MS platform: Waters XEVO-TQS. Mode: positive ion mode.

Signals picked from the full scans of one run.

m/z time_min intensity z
222.507 9.64 8.2e6 -
198.686 9.64 8.2e6 -
197.533 9.64 6.5e6 -
196.316 9.64 5.3e6 -
179.858 9.64 5.2e6 -
198.493 9.64 4.7e6 -
58.306 9.64 4.0e6 -
60.484 9.64 3.9e6 -
83.284 9.64 3.9e6 -
195.804 9.64 3.8e6 -
138.105 9.64 3.8e6 -
83.220 9.64 3.7e6 -
195.612 9.64 3.3e6 -
240.821 9.64 3.2e6 -
198.365 9.64 3.1e6 -
279.690 9.64 3.1e6 -
197.853 9.64 2.6e6 -
198.237 9.64 2.5e6 -
152.898 9.64 2.5e6 -
138.169 9.64 2.4e6 -
179.538 9.67 1.3e7 -
181.587 9.67 9.1e6 -
199.326 9.67 8.6e6 -
182.036 9.67 5.5e6 -
139.321 9.67 5.4e6 -
197.597 9.67 4.7e6 -
196.380 9.67 4.6e6 -
111.271 9.67 4.3e6 -
200.415 9.67 3.5e6 -
83.028 9.67 3.5e6 -
198.173 9.67 3.5e6 -
83.092 9.67 3.3e6 -
240.693 9.67 2.7e6 -
240.245 9.67 2.7e6 -
82.836 9.67 2.6e6 -
73.934 9.67 2.4e6 -
60.036 9.70 2.8e7 -
59.715 9.70 2.5e7 -
60.228 9.70 2.5e7 -
59.651 9.70 2.3e7 -
60.292 9.70 1.9e7 -
60.356 9.70 1.7e7 -
60.420 9.70 9.5e6 -
196.060 9.70 4.6e6 -
195.868 9.70 4.2e6 -
195.484 9.70 3.3e6 -
137.784 9.70 2.9e6 -
195.356 9.70 2.6e6 -
178.129 9.70 2.2e6 -
183.829 9.70 2.2e6 -
140.026 9.81 1.9e7 -
139.962 9.81 1.6e7 -
139.770 9.81 1.5e7 -
140.090 9.81 1.4e7 -
139.898 9.81 1.3e7 -
140.154 9.81 1.3e7 -
139.706 9.81 1.2e7 -
140.218 9.81 1.2e7 -
139.513 9.81 1.2e7 -
139.577 9.81 1.0e7 -
199.902 9.81 5.2e6 -
155.972 9.81 4.7e6 -
278.538 9.81 2.5e6 -
155.459 9.81 2.3e6 -
97.566 9.81 1.6e6 -
155.652 9.84 5.2e6 -
155.524 9.84 4.2e6 -
